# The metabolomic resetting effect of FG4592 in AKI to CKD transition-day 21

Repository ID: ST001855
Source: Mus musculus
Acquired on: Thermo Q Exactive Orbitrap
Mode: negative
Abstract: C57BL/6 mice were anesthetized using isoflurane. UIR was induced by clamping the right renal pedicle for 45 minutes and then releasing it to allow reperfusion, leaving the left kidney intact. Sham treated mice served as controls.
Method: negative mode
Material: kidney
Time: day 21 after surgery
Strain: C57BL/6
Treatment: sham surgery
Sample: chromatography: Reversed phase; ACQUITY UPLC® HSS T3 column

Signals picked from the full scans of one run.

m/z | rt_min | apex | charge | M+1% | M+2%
139.014 | 0.55 | 1.0e5 | - | - | -
153.029 | 0.55 | 1.0e5 | - | - | -
193.050 | 0.55 | 9.6e4 | - | - | -
94.979 | 0.55 | 6.9e4 | - | - | -
127.039 | 0.55 | 6.5e4 | - | - | -
109.039 | 0.55 | 6.3e4 | - | - | -
150.055 | 0.55 | 6.1e4 | - | - | -
167.034 | 0.55 | 5.2e4 | - | - | -
165.030 | 0.55 | 3.9e4 | - | - | -
149.046 | 0.58 | 8.4e5 | 1 | 7 | 10
136.890 | 0.58 | 7.9e5 | - | - | -
125.034 | 0.58 | 3.6e5 | - | - | -
124.039 | 0.58 | 2.8e5 | - | - | -
136.039 | 0.58 | 1.3e5 | - | - | -
181.050 | 0.58 | 1.3e5 | - | - | -
110.023 | 0.58 | 1.0e5 | - | - | -
172.097 | 0.58 | 9.6e4 | - | - | -
155.045 | 0.58 | 7.5e4 | - | - | -
161.035 | 0.58 | 6.0e4 | - | - | -
147.019 | 0.58 | 5.7e4 | - | - | -
171.077 | 0.58 | 5.0e4 | - | - | -
165.066 | 0.58 | 4.7e4 | - | - | -
178.086 | 0.58 | 4.1e4 | - | - | -
177.030 | 0.58 | 4.1e4 | - | - | -
134.024 | 0.58 | 4.0e4 | - | - | -
159.055 | 0.58 | 3.2e4 | - | - | -
192.911 | 0.60 | 5.4e5 | - | - | -
215.009 | 0.60 | 5.3e5 | - | - | -
196.903 | 0.60 | 4.1e5 | - | - | -
171.019 | 0.60 | 3.0e5 | 1 | 11 | -
126.030 | 0.60 | 2.5e5 | 1 | 6 | 7
143.914 | 0.60 | 1.7e5 | - | - | -
162.019 | 0.60 | 1.5e5 | - | - | -
140.985 | 0.60 | 1.5e5 | - | - | -
137.034 | 0.60 | 1.4e5 | - | - | -
114.933 | 0.60 | 1.4e5 | - | - | -
140.034 | 0.60 | 9.6e4 | - | - | -
177.902 | 0.60 | 7.5e4 | - | - | -
240.871 | 0.60 | 6.1e4 | - | - | -
112.003 | 0.60 | 5.9e4 | - | - | -
237.871 | 0.60 | 4.2e4 | - | - | -
187.050 | 0.60 | 3.8e4 | - | - | -
157.050 | 0.60 | 3.8e4 | - | - | -
134.035 | 0.60 | 3.7e4 | - | - | -
242.873 | 0.60 | 3.4e4 | - | - | -
143.053 | 0.60 | 3.2e4 | - | - | -
137.023 | 0.63 | 3.6e5 | - | - | -
118.050 | 0.63 | 2.6e5 | - | - | -
219.051 | 0.63 | 1.5e5 | - | - | -
141.029 | 0.63 | 1.2e5 | - | - | -
152.045 | 0.63 | 4.5e4 | - | - | -
162.030 | 0.63 | 3.5e4 | - | - | -
109.028 | 0.63 | 3.5e4 | - | - | -
159.102 | 0.63 | 3.4e4 | - | - | -
102.955 | 0.63 | 3.1e4 | - | - | -
116.034 | 0.65 | 2.3e5 | - | - | -
129.018 | 0.67 | 2.1e5 | - | - | -
210.931 | 0.67 | 1.2e5 | - | - | -
163.050 | 0.67 | 3.3e4 | - | - | -
87.007 | 0.68 | 3.9e5 | - | - | -
127.014 | 0.68 | 2.3e5 | - | - | -
194.896 | 0.68 | 7.7e4 | - | - | -
112.014 | 0.68 | 7.2e4 | - | - | -
154.050 | 0.68 | 6.5e4 | - | - | -
100.003 | 0.68 | 4.3e4 | - | - | -
123.007 | 0.69 | 1.4e5 | - | - | -
159.065 | 0.69 | 1.0e5 | - | - | -
218.963 | 0.70 | 4.8e4 | - | - | -
234.872 | 0.70 | 3.9e4 | - | - | -
122.023 | 0.70 | 3.9e5 | - | - | -
131.034 | 0.70 | 2.2e5 | 1 | 8 | -
166.050 | 0.70 | 7.7e4 | - | - | -
87.007 | 0.71 | 3.9e5 | - | - | -
144.065 | 0.71 | 2.5e5 | - | - | -
147.029 | 0.71 | 1.5e5 | - | - | -
148.060 | 0.71 | 8.4e4 | - | - | -
164.034 | 0.71 | 6.2e4 | - | - | -
124.039 | 0.72 | 3.2e5 | - | - | -
286.912 | 0.72 | 8.6e4 | - | - | -
115.002 | 0.72 | 6.4e4 | - | - | -
138.027 | 0.72 | 3.7e4 | - | - | -
165.055 | 0.72 | 8.4e4 | - | - | -
139.002 | 0.72 | 5.6e4 | - | - | -
208.934 | 0.73 | 3.2e5 | - | - | -
116.034 | 0.73 | 2.5e5 | - | - | -
351.860 | 0.73 | 7.7e4 | - | - | -
194.898 | 0.73 | 7.2e4 | - | - | -
154.946 | 0.73 | 5.0e4 | - | - | -
173.117 | 0.73 | 4.5e4 | - | - | -
352.858 | 0.73 | 4.0e4 | - | - | -
172.061 | 0.73 | 3.2e4 | - | - | -
152.034 | 0.74 | 8.4e4 | - | - | -
162.048 | 0.74 | 3.9e4 | - | - | -
147.065 | 0.75 | 5.4e4 | - | - | -
123.019 | 0.75 | 3.6e4 | - | - | -
134.046 | 0.75 | 5.3e5 | - | - | -
87.007 | 0.75 | 4.2e5 | - | - | -
137.023 | 0.75 | 3.5e5 | - | - | -
149.023 | 0.75 | 7.9e4 | - | - | -
209.934 | 0.75 | 3.8e4 | - | - | -
156.029 | 0.75 | 3.3e4 | - | - | -
117.927 | 0.75 | 3.0e5 | - | - | -
270.889 | 0.75 | 9.5e4 | - | - | -
159.084 | 0.75 | 3.5e4 | - | - | -
196.909 | 0.76 | 1.5e5 | - | - | -
118.926 | 0.76 | 9.0e4 | - | - | -
215.032 | 0.76 | 5.0e4 | - | - | -
227.128 | 0.76 | 4.4e4 | - | - | -
189.030 | 0.76 | 3.1e4 | - | - | -
130.086 | 0.77 | 6.8e5 | - | - | -
350.861 | 0.77 | 2.8e5 | - | - | -
172.957 | 0.77 | 2.2e5 | - | - | -
168.066 | 0.77 | 3.4e4 | - | - | -
158.081 | 0.77 | 3.9e5 | - | - | -
124.039 | 0.77 | 3.4e5 | - | - | -
116.034 | 0.77 | 2.6e5 | - | - | -
147.029 | 0.77 | 1.7e5 | - | - | -
173.081 | 0.77 | 7.1e4 | - | - | -
133.049 | 0.77 | 6.8e4 | - | - | -
184.061 | 0.77 | 5.9e4 | - | - | -
173.045 | 0.77 | 4.6e4 | - | - | -
288.910 | 0.77 | 4.2e4 | - | - | -
164.057 | 0.77 | 7.9e4 | - | - | -
138.030 | 0.78 | 4.9e4 | - | - | -
122.023 | 0.79 | 4.3e5 | - | - | -
163.014 | 0.79 | 3.9e4 | - | - | -
193.910 | 0.79 | 3.3e4 | - | - | -
160.039 | 0.79 | 6.8e4 | - | - | -
194.898 | 0.79 | 6.7e4 | - | - | -
118.050 | 0.80 | 2.1e5 | - | - | -
186.113 | 0.80 | 5.4e4 | - | - | -
117.018 | 0.82 | 2.9e5 | 1 | 8 | -
194.896 | 0.82 | 7.0e4 | - | - | -
125.042 | 0.82 | 3.1e4 | - | - | -
136.890 | 0.83 | 5.4e5 | - | - | -
87.007 | 0.83 | 4.3e5 | - | - | -
195.050 | 0.83 | 9.7e4 | - | - | -
216.013 | 0.83 | 6.8e4 | - | - | -
227.960 | 0.83 | 3.2e4 | - | - | -
134.046 | 0.83 | 5.1e5 | - | - | -
137.023 | 0.83 | 3.6e5 | - | - | -
127.014 | 0.83 | 2.5e5 | - | - | -
123.007 | 0.83 | 1.2e5 | - | - | -
267.073 | 0.83 | 3.6e4 | - | - | -
165.039 | 0.84 | 7.1e5 | 1 | 6 | -
116.034 | 0.84 | 2.3e5 | - | - | -
285.078 | 0.84 | 1.7e5 | - | - | -
129.054 | 0.84 | 1.7e5 | - | - | -
238.870 | 0.84 | 4.5e4 | - | - | -
232.924 | 0.84 | 5.1e4 | - | - | -
197.909 | 0.84 | 3.2e4 | - | - | -
194.896 | 0.85 | 6.6e4 | - | - | -
123.027 | 0.85 | 3.9e4 | - | - | -
171.065 | 0.85 | 4.1e4 | - | - | -
137.023 | 0.86 | 3.2e5 | - | - | -
112.984 | 0.87 | 4.2e5 | - | - | -
235.953 | 0.87 | 6.2e4 | - | - | -
117.018 | 0.88 | 2.7e5 | - | - | -
131.034 | 0.88 | 2.0e5 | - | - | -
428.838 | 0.88 | 5.9e4 | - | - | -
172.039 | 0.88 | 3.2e4 | - | - | -
136.890 | 0.89 | 4.9e5 | - | - | -
171.946 | 0.89 | 7.8e4 | - | - | -
116.034 | 0.89 | 2.3e5 | - | - | -
273.884 | 0.90 | 3.5e5 | - | - | -
274.881 | 0.90 | 1.6e5 | - | - | -
136.890 | 0.93 | 7.4e5 | - | - | -
122.023 | 0.93 | 4.8e5 | - | - | -
137.023 | 0.93 | 3.3e5 | - | - | -
124.039 | 0.93 | 3.2e5 | - | - | -
116.034 | 0.93 | 2.3e5 | - | - | -
131.034 | 0.93 | 2.0e5 | - | - | -
129.054 | 0.93 | 1.7e5 | 1 | 11 | -
295.832 | 0.93 | 7.7e4 | - | - | -
190.014 | 0.93 | 4.9e4 | - | - | -
255.822 | 0.93 | 4.7e4 | - | - | -
152.045 | 0.93 | 3.2e4 | - | - | -
135.893 | 0.94 | 2.8e5 | 1 | 8 | -
340.796 | 0.94 | 3.5e4 | - | - | -
201.113 | 0.94 | 3.5e4 | - | - | -
213.879 | 0.94 | 7.3e4 | - | - | -
257.819 | 0.94 | 6.0e4 | - | - | -
273.892 | 0.97 | 1.7e5 | - | - | -
292.837 | 0.99 | 4.1e4 | - | - | -
111.019 | 1.00 | 8.2e5 | - | - | -
216.853 | 1.00 | 5.1e5 | - | - | -
124.039 | 1.00 | 3.1e5 | - | - | -
129.018 | 1.00 | 2.0e5 | 1 | 8 | -
129.054 | 1.00 | 1.7e5 | - | - | -
214.859 | 1.00 | 5.9e4 | - | - | -
117.054 | 1.00 | 5.8e4 | - | - | -
195.913 | 1.00 | 3.1e4 | - | - | -
376.858 | 1.04 | 3.3e4 | - | - | -
294.832 | 1.05 | 2.8e5 | - | - | -
217.854 | 1.05 | 1.2e5 | - | - | -
372.809 | 1.05 | 5.1e4 | - | - | -
122.023 | 1.07 | 4.5e5 | - | - | -
116.034 | 1.07 | 2.1e5 | - | - | -
316.891 | 1.07 | 7.4e4 | 1 | 25 | -
274.890 | 1.07 | 3.2e4 | - | - | -
